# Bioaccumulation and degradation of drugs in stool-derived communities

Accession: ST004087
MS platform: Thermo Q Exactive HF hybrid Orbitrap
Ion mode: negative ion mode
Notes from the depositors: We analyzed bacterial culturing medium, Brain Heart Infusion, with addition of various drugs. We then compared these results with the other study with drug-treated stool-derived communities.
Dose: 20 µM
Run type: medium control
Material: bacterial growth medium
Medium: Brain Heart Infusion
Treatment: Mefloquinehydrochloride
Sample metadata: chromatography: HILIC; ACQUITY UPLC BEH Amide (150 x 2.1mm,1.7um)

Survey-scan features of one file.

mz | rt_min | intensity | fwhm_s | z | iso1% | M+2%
819.427 | 2.39 | 4.9e5 | 3 | 1 | 38 | -
387.150 | 2.39 | 4.1e5 | 2 | - | - | -
273.088 | 2.39 | 4.0e5 | 2 | - | - | -
453.236 | 2.39 | 3.0e5 | 2 | - | - | -
211.072 | 2.39 | 1.9e5 | 3 | - | - | -
159.029 | 2.39 | 1.8e5 | 5 | - | - | -
134.053 | 2.39 | 1.8e5 | 4 | - | - | -
390.200 | 2.39 | 1.5e5 | 2 | - | - | -
156.030 | 2.39 | 1.3e5 | 5 | - | - | -
367.154 | 2.40 | 2.4e5 | 2 | - | - | -
264.055 | 2.40 | 1.7e5 | 3 | - | - | -
440.252 | 2.40 | 1.6e5 | 5 | - | - | -
226.131 | 2.41 | 5.9e5 | 2 | - | - | -
534.297 | 2.41 | 4.2e5 | 2 | - | - | -
514.325 | 2.41 | 2.3e5 | 2 | - | - | -
525.305 | 2.41 | 2.1e5 | 2 | - | - | -
272.137 | 2.41 | 1.4e5 | 3 | - | - | -
253.120 | 2.41 | 1.4e5 | 3 | - | - | -
420.236 | 2.41 | 1.3e5 | 3 | - | - | -
573.362 | 2.41 | 1.3e6 | 2 | 1 | 37 | -
502.325 | 2.41 | 1.1e6 | 2 | 1 | 27 | -
119.029 | 2.41 | 2.6e5 | 2 | - | - | -
298.177 | 2.41 | 2.5e5 | 5 | - | - | -
137.986 | 2.41 | 2.3e5 | 3 | - | - | -
329.133 | 2.41 | 1.8e5 | 2 | - | - | -
71.545 | 2.41 | 1.4e5 | 3 | - | - | -
310.078 | 2.42 | 1.0e6 | 3 | 1 | 11 | -
188.056 | 2.42 | 8.7e5 | 6 | 1 | 9 | -
68.995 | 2.42 | 8.4e5 | 10 | - | - | -
335.183 | 2.42 | 3.8e5 | 2 | - | - | -
417.199 | 2.42 | 3.6e5 | 2 | - | - | -
157.061 | 2.42 | 3.4e5 | 3 | - | - | -
368.120 | 2.42 | 2.3e5 | 5 | - | - | -
100.003 | 2.42 | 2.0e5 | 3 | - | - | -
374.087 | 2.42 | 1.9e5 | 2 | - | - | -
337.126 | 2.42 | 1.7e5 | 3 | - | - | -
71.544 | 2.42 | 1.5e5 | 3 | - | - | -
728.346 | 2.43 | 8.6e5 | 2 | 1 | 40 | 12
219.044 | 2.43 | 7.7e5 | 3 | 1 | 10 | -
202.072 | 2.43 | 7.3e5 | 3 | - | - | -
633.326 | 2.43 | 4.8e5 | 4 | 1 | 38 | -
447.246 | 2.43 | 3.1e5 | 2 | - | - | -
349.173 | 2.43 | 2.8e5 | 3 | - | - | -
399.108 | 2.43 | 2.4e5 | 2 | - | - | -
126.055 | 2.43 | 2.0e5 | 2 | - | - | -
251.117 | 2.43 | 1.9e5 | 2 | - | - | -
836.433 | 2.43 | 1.8e5 | 2 | - | - | -
202.997 | 2.43 | 1.5e5 | 3 | - | - | -
369.214 | 2.43 | 1.4e5 | 4 | - | - | -
328.107 | 2.43 | 1.3e6 | 2 | 1 | 12 | -
387.225 | 2.43 | 9.4e5 | 2 | 1 | 24 | -
293.974 | 2.43 | 8.1e5 | 3 | - | - | -
146.045 | 2.43 | 8.0e5 | 3 | - | - | -
61.987 | 2.43 | 6.9e5 | 2 | - | - | -
343.199 | 2.43 | 4.4e5 | 3 | 1 | 14 | -
201.051 | 2.43 | 4.1e5 | 3 | - | - | -
98.024 | 2.43 | 3.9e5 | 3 | - | - | -
241.083 | 2.43 | 3.8e5 | 3 | - | - | -
369.178 | 2.43 | 3.4e5 | 5 | 1 | 21 | -
516.250 | 2.43 | 3.1e5 | 2 | - | - | -
513.304 | 2.43 | 3.0e5 | 2 | - | - | -
397.020 | 2.43 | 2.6e5 | 3 | - | - | -
370.136 | 2.43 | 2.5e5 | 3 | - | - | -
326.109 | 2.43 | 2.4e5 | 2 | - | - | -
74.024 | 2.43 | 2.0e5 | 3 | - | - | -
185.093 | 2.43 | 1.7e5 | 2 | - | - | -
170.045 | 2.43 | 1.7e5 | 5 | - | - | -
492.257 | 2.43 | 1.6e5 | 2 | - | - | -
387.061 | 2.43 | 1.6e5 | 3 | - | - | -
484.277 | 2.43 | 1.6e5 | 3 | - | - | -
273.109 | 2.43 | 1.5e5 | 3 | - | - | -
379.175 | 2.43 | 1.5e5 | 3 | - | - | -
421.147 | 2.43 | 1.5e5 | 2 | - | - | -
214.072 | 2.43 | 1.4e5 | 4 | - | - | -
100.040 | 2.43 | 1.4e5 | 3 | - | - | -
414.236 | 2.43 | 1.3e5 | 3 | - | - | -
283.945 | 2.43 | 1.3e5 | 2 | - | - | -
120.037 | 2.44 | 1.5e6 | 6 | - | - | -
448.231 | 2.44 | 7.0e5 | 2 | 1 | 25 | -
301.141 | 2.44 | 6.8e5 | 3 | 1 | 14 | -
277.119 | 2.44 | 6.2e5 | 3 | 1 | 18 | -
355.163 | 2.44 | 6.1e5 | 3 | 1 | 21 | -
176.002 | 2.44 | 4.6e5 | 3 | - | - | -
274.120 | 2.44 | 3.3e5 | 2 | - | - | -
273.088 | 2.44 | 3.1e5 | 2 | - | - | -
351.060 | 2.44 | 3.1e5 | 2 | - | - | -
147.029 | 2.44 | 3.0e5 | 4 | - | - | -
201.088 | 2.44 | 3.0e5 | 4 | - | - | -
367.105 | 2.44 | 2.9e5 | 3 | - | - | -
237.099 | 2.44 | 2.5e5 | 3 | - | - | -
471.283 | 2.44 | 2.4e5 | 2 | - | - | -
275.089 | 2.44 | 2.4e5 | 3 | - | - | -
272.125 | 2.44 | 2.4e5 | 2 | - | - | -
243.099 | 2.44 | 2.1e5 | 3 | - | - | -
356.066 | 2.44 | 1.7e5 | 3 | - | - | -
469.231 | 2.44 | 1.5e5 | 3 | - | - | -
284.045 | 2.44 | 1.5e5 | 4 | - | - | -
391.139 | 2.44 | 1.5e5 | 3 | - | - | -
301.177 | 2.44 | 1.4e5 | 3 | - | - | -
334.977 | 2.44 | 1.4e5 | 2 | - | - | -
454.183 | 2.44 | 1.3e5 | 2 | - | - | -
387.189 | 2.44 | 1.3e5 | 3 | - | - | -
338.111 | 2.44 | 1.3e5 | 2 | - | - | -
287.125 | 2.45 | 9.5e5 | 3 | 1 | 15 | -
242.052 | 2.45 | 8.4e5 | 3 | 1 | 9 | -
259.049 | 2.45 | 6.7e5 | 2 | - | - | -
302.136 | 2.45 | 6.1e5 | 3 | - | - | -
191.019 | 2.45 | 4.8e5 | 3 | - | - | -
78.985 | 2.45 | 3.7e5 | 2 | - | - | -
304.134 | 2.45 | 3.5e5 | 2 | - | - | -
335.073 | 2.45 | 3.2e5 | 2 | - | - | -
156.093 | 2.45 | 3.0e5 | 3 | - | - | -
219.077 | 2.45 | 2.9e5 | 2 | - | - | -
429.199 | 2.45 | 2.9e5 | 2 | - | - | -
158.045 | 2.45 | 2.6e5 | 3 | - | - | -
218.067 | 2.45 | 2.3e5 | 3 | - | - | -
362.176 | 2.45 | 2.3e5 | 2 | - | - | -
367.136 | 2.45 | 2.1e5 | 2 | - | - | -
157.025 | 2.45 | 2.1e5 | 2 | - | - | -
274.093 | 2.45 | 2.0e5 | 3 | - | - | -
617.277 | 2.45 | 2.0e5 | 3 | - | - | -
793.412 | 2.45 | 2.0e5 | 2 | - | - | -
345.130 | 2.45 | 1.9e5 | 3 | - | - | -
294.083 | 2.45 | 1.9e5 | 2 | - | - | -
316.115 | 2.45 | 1.8e5 | 3 | - | - | -
267.010 | 2.45 | 1.7e5 | 5 | - | - | -
70.029 | 2.45 | 1.6e5 | 2 | - | - | -
217.013 | 2.45 | 1.5e5 | 3 | - | - | -
442.267 | 2.45 | 1.4e5 | 3 | - | - | -
187.072 | 2.46 | 9.7e5 | 3 | - | - | -
231.098 | 2.46 | 9.2e5 | 3 | - | - | -
756.395 | 2.46 | 7.4e5 | 3 | 1 | 48 | -
445.183 | 2.46 | 7.1e5 | 2 | 1 | 25 | -
510.267 | 2.46 | 5.6e5 | 3 | 1 | 24 | -
257.114 | 2.46 | 3.2e5 | 3 | - | - | -
243.062 | 2.46 | 3.0e5 | 2 | - | - | -
229.937 | 2.46 | 2.1e5 | 3 | - | - | -
246.062 | 2.46 | 2.0e5 | 3 | - | - | -
249.019 | 2.46 | 1.4e5 | 4 | - | - | -
450.246 | 2.46 | 1.3e5 | 3 | - | - | -
279.135 | 2.46 | 7.5e5 | 3 | 1 | 14 | -
322.114 | 2.46 | 7.3e5 | 2 | - | - | -
187.941 | 2.46 | 7.2e5 | 3 | - | - | -
366.180 | 2.46 | 6.6e5 | 3 | 1 | 16 | 38
272.162 | 2.46 | 4.3e5 | 3 | - | - | -
376.188 | 2.46 | 4.2e5 | 4 | - | - | -
232.931 | 2.46 | 3.5e5 | 3 | - | - | -
363.178 | 2.46 | 3.0e5 | 3 | - | - | -
470.262 | 2.46 | 2.5e5 | 3 | - | - | -
409.246 | 2.46 | 2.3e5 | 4 | - | - | -
501.200 | 2.46 | 2.2e5 | 2 | - | - | -
459.199 | 2.46 | 2.2e5 | 3 | - | - | -
444.197 | 2.46 | 1.7e5 | 2 | - | - | -
175.024 | 2.46 | 1.7e5 | 3 | - | - | -
227.078 | 2.46 | 1.5e5 | 2 | - | - | -
217.083 | 2.46 | 1.4e5 | 2 | - | - | -
142.050 | 2.47 | 1.2e6 | 2 | 1 | 7 | 5
144.077 | 2.47 | 2.5e5 | 2 | - | - | -
323.102 | 2.47 | 1.8e5 | 2 | - | - | -
272.024 | 2.47 | 1.6e5 | 2 | - | - | -
305.081 | 2.48 | 9.3e5 | 2 | - | - | -
365.120 | 2.48 | 9.0e5 | 2 | - | - | -
409.147 | 2.48 | 7.9e5 | 2 | - | - | -
177.040 | 2.48 | 4.7e5 | 2 | - | - | -
117.928 | 2.48 | 4.0e5 | 2 | - | - | -
245.096 | 2.48 | 3.9e5 | 3 | - | - | -
401.157 | 2.48 | 3.9e5 | 2 | - | - | -
284.162 | 2.48 | 3.2e5 | 3 | - | - | -
236.093 | 2.48 | 3.2e5 | 2 | - | - | -
319.097 | 2.48 | 2.6e5 | 2 | - | - | -
224.067 | 2.48 | 2.0e5 | 3 | - | - | -
314.136 | 2.48 | 1.8e5 | 5 | - | - | -
114.933 | 2.48 | 1.7e5 | 3 | - | - | -
488.273 | 2.48 | 1.6e5 | 2 | - | - | -
357.104 | 2.48 | 1.5e5 | 2 | - | - | -
131.045 | 2.48 | 1.4e5 | 2 | - | - | -
393.188 | 2.48 | 1.5e6 | 2 | - | - | -
297.070 | 2.48 | 4.8e5 | 1 | - | - | -
201.957 | 2.48 | 4.8e5 | 3 | - | - | -
88.039 | 2.48 | 3.5e5 | 2 | - | - | -
333.131 | 2.48 | 3.0e5 | 3 | - | - | -
253.044 | 2.48 | 2.6e5 | 2 | - | - | -
260.104 | 2.48 | 2.1e5 | 3 | - | - | -
425.161 | 2.48 | 1.9e5 | 3 | - | - | -
444.246 | 2.48 | 1.6e5 | 3 | - | - | -
98.971 | 2.48 | 1.3e5 | 3 | - | - | -
129.936 | 2.49 | 6.5e5 | 2 | - | - | -
99.925 | 2.49 | 6.4e5 | 3 | - | - | -
187.022 | 2.49 | 4.9e5 | 3 | - | - | -
252.099 | 2.49 | 3.1e5 | 2 | - | - | -
174.926 | 2.49 | 2.4e5 | 2 | - | - | -
181.060 | 2.49 | 2.0e5 | 2 | - | - | -
657.326 | 2.49 | 1.9e5 | 3 | 1 | 37 | -
261.979 | 2.49 | 1.9e5 | 3 | - | - | -
85.029 | 2.49 | 1.8e5 | 3 | - | - | -
132.923 | 2.50 | 1.1e6 | 1 | - | - | -
116.920 | 2.50 | 1.0e6 | 7 | - | - | -
113.988 | 2.50 | 9.6e5 | 2 | - | - | -
101.933 | 2.50 | 8.8e5 | 3 | - | - | -
269.112 | 2.50 | 6.3e5 | 5 | 1 | 14 | -
